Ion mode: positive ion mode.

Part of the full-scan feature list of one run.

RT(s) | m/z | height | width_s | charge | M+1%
603 | 143.041 | 4.1e0 | 5 | - | -
603 | 277.222 | 4.1e0 | 2 | - | -
604 | 112.520 | 1.4e1 | 5 | - | -
604 | 147.969 | 4.1e0 | 4 | - | -
604 | 100.509 | 2.6e1 | 17 | - | -
604 | 142.980 | 7.0e0 | 3 | - | -
604 | 101.011 | 6.1e0 | 5 | - | -
604 | 146.978 | 4.1e0 | 3 | - | -
605 | 117.963 | 1.1e1 | 5 | - | -
606 | 100.013 | 8.1e0 | 8 | - | -
606 | 124.963 | 4.1e0 | 5 | - | -
607 | 112.515 | 1.6e1 | 7 | - | -
607 | 113.017 | 1.5e1 | 5 | - | -
607 | 115.965 | 2.4e1 | 7 | - | -
608 | 148.962 | 4.1e0 | 5 | - | -
609 | 261.221 | 9.1e0 | 3 | - | -
609 | 953.242 | 6.1e0 | 6 | - | -
609 | 101.965 | 3.0e0 | 5 | - | -
609 | 135.126 | 7.1e0 | 4 | - | -
609 | 111.117 | 5.1e0 | 3 | - | -
610 | 111.985 | 2.5e1 | 3 | - | -
610 | 130.014 | 6.2e0 | 4 | - | -
610 | 101.005 | 4.1e0 | 6 | - | -
610 | 116.974 | 3.0e0 | 3 | - | -
610 | 497.315 | 2.5e1 | 7 | - | -
611 | 171.140 | 3.0e0 | 3 | - | -
611 | 295.891 | 3.0e0 | 4 | - | -
612 | 130.971 | 4.1e1 | 6 | - | -
612 | 659.359 | 2.7e1 | 6 | - | -
612 | 170.981 | 4.1e0 | 5 | - | -
612 | 731.297 | 1.5e1 | 4 | - | -
612 | 498.334 | 7.1e0 | 6 | - | -
612 | 199.979 | 5.3e0 | 5 | - | -
613 | 186.960 | 4.0e1 | 3 | - | -
613 | 114.073 | 7.1e0 | 7 | - | -
614 | 241.889 | 1.9e1 | 6 | - | -
614 | 171.990 | 1.1e1 | 3 | - | -
614 | 139.022 | 3.0e0 | 7 | - | -
614 | 696.424 | 4.7e0 | 3 | - | -
614 | 102.511 | 3.0e0 | 4 | - | -
